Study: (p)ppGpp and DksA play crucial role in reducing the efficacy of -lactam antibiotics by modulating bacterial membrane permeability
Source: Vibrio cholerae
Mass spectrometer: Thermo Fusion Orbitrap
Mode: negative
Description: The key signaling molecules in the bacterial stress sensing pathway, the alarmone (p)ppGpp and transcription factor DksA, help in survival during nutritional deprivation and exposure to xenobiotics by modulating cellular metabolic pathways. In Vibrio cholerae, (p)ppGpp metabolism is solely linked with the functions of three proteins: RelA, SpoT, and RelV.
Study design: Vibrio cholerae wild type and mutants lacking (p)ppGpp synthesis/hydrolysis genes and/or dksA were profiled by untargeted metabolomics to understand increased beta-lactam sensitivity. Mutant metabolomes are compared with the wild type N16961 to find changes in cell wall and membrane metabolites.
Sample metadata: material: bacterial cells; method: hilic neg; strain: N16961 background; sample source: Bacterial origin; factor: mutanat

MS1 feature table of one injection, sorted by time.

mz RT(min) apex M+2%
484.5567 5.28 1.9e4 -
246.0209 5.28 1.7e4 -
556.4921 5.28 1.5e4 -
209.0667 5.28 1.5e4 -
558.4894 5.28 1.3e4 -
390.6550 5.28 1.3e4 -
468.5825 5.28 1.3e4 -
186.8285 5.28 1.2e4 -
538.5207 5.28 1.1e4 -
692.3780 5.28 1.1e4 -
300.7491 5.28 1.0e4 -
244.7875 5.28 1.0e4 -
632.4220 5.28 9.7e3 -
232.0053 5.28 9.4e3 -
616.4480 5.28 9.3e3 -
614.4510 5.28 9.2e3 -
486.5541 5.28 8.1e3 -
970.1373 5.28 6.7e3 -
168.8575 5.28 6.7e3 -
374.6870 5.28 6.4e3 -
298.7520 5.28 6.1e3 -
183.1026 5.28 6.1e3 -
672.4113 5.28 6.0e3 -
375.0703 5.28 5.8e3 -
230.0470 5.28 5.3e3 -
231.0148 5.31 2.8e4 -
172.9622 5.31 1.9e4 -
277.8424 5.31 1.8e4 -
275.8453 5.31 1.8e4 -
190.9332 5.31 1.5e4 -
392.6526 5.31 1.4e4 -
300.8249 5.31 1.2e4 -
262.8689 5.31 1.2e4 -
140.9860 5.31 1.0e4 -
174.8395 5.31 8.6e3 -
264.8662 5.31 7.8e3 -
376.7548 5.31 7.4e3 -
177.8447 5.31 7.0e3 -
217.1194 5.31 7.0e3 -
628.4277 5.31 6.8e3 -
121.0390 5.31 5.0e3 -
386.6663 5.31 4.9e3 -
279.8395 5.31 4.7e3 -
218.0670 5.34 2.3e4 -
91.0035 5.34 2.2e4 -
281.0363 5.34 1.8e4 -
212.9808 5.34 1.5e4 -
240.7933 5.34 1.4e4 -
243.0624 5.34 1.4e4 -
328.1075 5.34 1.2e4 -
150.9803 5.34 1.2e4 -
198.9650 5.34 9.1e3 -
174.9593 5.34 7.3e3 -
156.8657 5.34 5.9e3 -
226.8922 5.34 5.9e3 -
297.0830 5.34 5.2e3 -
152.9365 5.34 4.8e3 -
295.0672 5.37 3.0e4 -
143.0348 5.37 2.5e4 -
135.0311 5.37 2.2e4 -
193.8156 5.37 1.5e4 -
221.8524 5.37 7.3e3 -
358.1985 5.37 7.1e3 -
176.8433 5.37 6.4e3 -
93.0092 5.37 5.1e3 -
201.8021 5.40 3.4e4 -
276.9886 5.40 2.4e4 -
274.0935 5.40 1.2e4 -
253.0930 5.40 9.5e3 -
113.0606 5.40 5.6e3 -
131.0348 5.43 2.6e4 -
282.8088 5.43 1.3e4 -
187.1088 5.43 7.7e3 -
237.0916 5.46 3.6e4 -
205.0830 5.46 1.0e4 -
280.8117 5.46 1.0e4 -
356.7415 5.46 8.6e3 -
326.1459 5.46 7.8e3 -
219.8554 5.46 7.5e3 -
358.7389 5.46 6.0e3 -
261.9788 5.46 5.9e3 -
224.9783 5.46 5.2e3 -
100.0038 5.46 4.9e3 -
201.0255 5.49 4.1e4 -
146.0821 5.49 3.9e4 -
225.0616 5.49 3.9e4 -
192.9586 5.49 1.9e4 -
240.9523 5.49 1.3e4 -
500.6579 5.49 1.2e4 -
339.1410 5.49 1.2e4 -
362.8982 5.49 1.1e4 -
364.8954 5.49 1.1e4 -
326.1099 5.49 1.0e4 -
288.9656 5.49 1.0e4 -
125.0243 5.49 8.9e3 -
222.0620 5.49 8.7e3 -
329.9291 5.49 8.6e3 -
136.8629 5.49 8.3e3 -
190.0042 5.49 8.3e3 -
170.9111 5.49 8.2e3 -
